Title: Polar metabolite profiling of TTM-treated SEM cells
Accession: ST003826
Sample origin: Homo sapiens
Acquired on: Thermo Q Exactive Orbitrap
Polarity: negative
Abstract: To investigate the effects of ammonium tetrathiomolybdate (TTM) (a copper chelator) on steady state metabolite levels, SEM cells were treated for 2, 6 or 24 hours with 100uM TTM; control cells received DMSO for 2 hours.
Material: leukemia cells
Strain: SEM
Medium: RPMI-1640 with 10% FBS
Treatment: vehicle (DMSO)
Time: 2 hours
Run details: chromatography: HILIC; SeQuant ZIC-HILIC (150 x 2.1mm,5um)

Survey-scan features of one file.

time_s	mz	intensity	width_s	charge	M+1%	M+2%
422	334.046	3.6e5	16	-	-	-
422	275.077	3.2e5	21	-	-	-
422	184.061	3.0e5	23	-	-	-
422	365.089	3.0e5	16	-	-	-
422	341.051	3.0e5	13	-	-	-
422	84.009	2.9e5	28	-	-	-
422	342.083	2.9e5	16	-	-	-
422	223.024	2.8e5	17	-	-	-
422	292.067	2.7e5	15	-	-	-
422	413.120	2.5e5	10	-	-	-
422	160.061	2.5e5	15	-	-	-
422	421.098	2.5e5	21	-	-	-
422	284.077	2.5e5	24	-	-	-
422	421.062	2.4e5	13	-	-	-
423	791.943	1.3e6	7	1	59	-
423	352.970	7.6e5	8	-	-	-
423	391.088	5.9e5	38	-	-	-
423	332.061	4.6e5	15	-	-	-
423	427.939	3.5e5	17	-	-	-
423	302.051	3.4e5	20	-	-	-
423	625.949	3.1e5	15	-	-	-
425	331.067	2.5e6	21	-	-	-
425	277.056	1.8e6	43	-	-	-
425	335.043	1.1e6	18	-	-	-
425	153.019	6.2e5	40	-	-	-
425	140.035	5.1e5	51	-	-	-
425	253.035	4.8e5	35	-	-	-
425	225.040	3.4e5	33	-	-	-
425	330.083	3.2e5	24	-	-	-
425	226.035	3.1e5	22	-	-	-
425	169.098	3.1e5	36	-	-	-
425	327.056	2.6e5	17	-	-	-
425	370.077	2.5e5	7	-	-	-
425	153.030	2.5e5	22	-	-	-
425	157.014	2.4e5	18	-	-	-
425	314.088	2.3e5	13	-	-	-
425	255.062	2.2e5	22	-	-	-
426	175.024	1.6e6	21	-	-	-
426	333.082	1.1e6	25	-	-	-
426	306.052	7.7e5	16	-	-	-
426	445.098	6.5e5	15	-	-	-
426	276.072	5.5e5	45	-	-	-
426	262.056	4.0e5	45	-	-	-
426	405.084	3.7e5	24	-	-	-
426	173.045	3.4e5	30	-	-	-
426	302.059	2.5e5	14	-	-	-
426	411.077	2.5e5	8	-	-	-
426	139.051	2.4e5	16	-	-	-
426	288.044	2.4e5	12	-	-	-
427	213.040	2.9e6	10	1	11	-
427	215.019	2.6e6	15	1	10	-
427	229.035	1.5e6	20	-	-	-
427	242.028	1.3e6	20	1	19	-
427	243.014	6.1e5	18	-	-	-
427	345.046	5.0e5	17	-	-	-
427	187.097	4.7e5	22	-	-	-
427	303.035	4.6e5	16	-	-	-
427	175.013	4.2e5	12	-	-	-
427	433.098	4.1e5	23	-	-	-
427	248.077	3.9e5	33	-	-	-
427	126.019	3.6e5	33	-	-	-
427	256.046	3.4e5	43	-	-	-
427	388.088	3.4e5	17	-	-	-
427	197.009	3.2e5	32	-	-	-
427	230.066	3.2e5	31	-	-	-
427	311.040	2.4e5	16	-	-	-
427	285.061	2.4e5	13	-	-	-
427	239.140	2.1e5	13	-	-	-
428	289.028	3.2e6	16	1	14	-
428	247.045	3.1e6	42	-	-	-
428	349.077	2.1e6	23	1	18	-
428	120.070	1.3e6	15	-	-	-
428	347.062	1.1e6	22	-	-	-
428	220.046	1.0e6	15	-	-	-
428	143.035	8.3e5	25	-	-	-
428	113.024	8.0e5	22	-	-	-
428	299.040	7.9e5	25	-	-	-
428	139.999	7.7e5	15	-	-	-
428	321.082	7.1e5	23	-	-	-
428	176.056	5.3e5	61	-	-	-
428	137.024	5.0e5	25	-	-	-
428	375.056	4.7e5	23	-	-	-
428	343.030	4.7e5	12	-	-	-
428	387.057	4.5e5	43	-	-	-
428	133.014	4.4e5	28	-	-	-
428	181.014	4.2e5	18	-	-	-
428	458.901	4.1e5	20	-	-	-
428	233.066	4.1e5	31	-	-	-
428	435.077	3.5e5	28	-	-	-
428	332.070	3.5e5	16	-	-	-
428	308.050	3.4e5	18	-	-	-
428	283.045	3.2e5	20	-	-	-
428	367.989	3.1e5	15	-	-	-
428	351.092	3.0e5	12	-	-	-
428	475.108	3.0e5	9	-	-	-
428	96.009	2.9e5	13	-	-	-
428	298.056	2.8e5	20	-	-	-
428	298.002	2.7e5	15	-	-	-
428	111.020	2.6e5	8	-	-	-
428	109.040	2.5e5	7	-	-	-
428	185.986	2.4e5	10	-	-	-
428	218.066	2.2e5	13	-	-	-
429	237.061	1.9e6	43	-	-	-
429	321.063	1.5e6	17	-	-	-
429	125.024	1.4e6	16	-	-	-
429	363.093	8.0e5	24	-	-	-
429	155.035	7.1e5	28	-	-	-
429	245.038	6.9e5	16	-	-	-
429	264.072	6.3e5	39	-	-	-
429	300.072	5.1e5	28	-	-	-
429	200.056	4.4e5	61	-	-	-
429	331.047	4.3e5	10	-	-	-
429	157.050	4.1e5	40	-	-	-
429	285.024	4.0e5	16	-	-	-
429	320.068	3.7e5	21	-	-	-
429	251.077	3.4e5	17	-	-	-
429	306.082	3.1e5	24	-	-	-
429	202.035	2.8e5	10	-	-	-
429	238.035	2.6e5	5	-	-	-
429	371.062	2.5e5	9	-	-	-
430	263.057	2.3e6	7	-	-	-
430	288.072	2.0e6	12	-	-	-
430	306.063	1.4e6	8	-	-	-
430	293.068	1.4e6	7	-	-	-
430	269.030	1.3e6	21	-	-	-
430	275.021	1.2e6	8	-	-	-
430	184.025	1.1e6	21	-	-	-
430	248.045	9.2e5	5	-	-	-
430	115.040	6.7e5	99	-	-	-
430	305.067	5.0e5	13	-	-	-
430	376.057	4.2e5	10	-	-	-
430	345.064	4.0e5	5	-	-	-
430	231.031	3.7e5	6	-	-	-
430	189.028	2.9e5	7	-	-	-
430	202.040	2.7e5	9	-	-	-
430	281.051	2.5e5	18	-	-	-
431	276.040	1.6e6	8	-	-	-
431	375.074	5.6e5	9	-	-	-
431	286.970	4.2e5	5	-	-	-
431	333.063	3.7e5	7	-	-	-
431	286.919	3.2e5	33	-	-	-
431	290.088	3.0e5	16	-	-	-
431	386.072	2.3e5	9	-	-	-
433	166.054	1.9e6	81	-	-	-
433	245.077	1.3e6	14	-	-	-
433	228.062	1.2e6	21	-	-	-
433	208.993	9.2e5	13	-	-	-
433	301.037	5.6e5	8	-	-	-
433	151.061	5.2e5	18	-	-	-
433	157.087	3.0e5	16	-	-	-
433	265.073	2.2e5	6	-	-	-
434	201.051	4.7e5	28	-	-	-
434	156.077	4.0e5	16	-	-	-
434	227.201	2.5e5	20	-	-	-
435	81.046	2.4e5	29	-	-	-
437	164.986	6.6e5	15	-	-	-
437	128.010	4.6e5	13	-	-	-
438	183.041	5.6e5	17	-	-	-
438	129.055	4.1e5	9	-	-	-
440	180.066	1.9e6	18	-	-	-
441	211.045	2.7e6	12	-	-	-
441	72.993	2.2e6	21	-	-	-
441	149.045	1.8e6	15	-	-	-
441	254.000	1.6e6	18	-	-	-
441	219.015	1.0e6	20	-	-	-
441	164.028	7.3e5	32	-	-	-
441	316.106	5.4e5	10	-	-	-
441	91.731	3.7e5	16	-	-	-
442	219.042	2.9e6	17	1	15	-
442	190.093	2.6e6	15	-	-	-
442	185.056	1.1e6	21	-	-	-
443	308.980	2.0e6	5	-	-	-
443	229.986	2.0e6	10	-	-	-
443	377.053	1.8e6	30	-	-	-
443	254.998	1.8e6	21	-	-	-
443	449.074	1.7e6	8	-	-	-
443	127.003	1.4e6	7	-	-	-
443	105.026	1.4e6	14	-	-	-
443	399.023	1.2e6	8	-	-	-
443	146.975	1.2e6	16	-	-	-
443	255.006	1.1e6	21	-	-	-
443	311.007	6.6e5	22	-	-	-
443	198.040	3.7e5	31	-	-	-
444	215.067	1.2e6	20	-	-	-
444	87.045	4.6e5	21	-	-	-
444	332.975	3.8e5	10	-	-	-
444	185.986	3.6e5	20	-	-	-
445	105.027	1.1e6	16	-	-	-
445	426.034	7.6e5	20	-	-	-
445	166.043	5.0e5	20	-	-	-
446	254.005	2.0e6	22	-	-	-
446	318.044	1.1e6	12	-	-	-
446	104.991	9.5e5	15	-	-	-
446	296.062	8.4e5	16	-	-	-
446	251.040	7.4e5	20	-	-	-
446	301.037	6.0e5	18	-	-	-
446	312.968	4.1e5	16	-	-	-
446	218.945	4.0e5	15	-	-	-
446	166.051	3.6e5	15	-	-	-
448	219.023	2.8e6	24	-	-	-
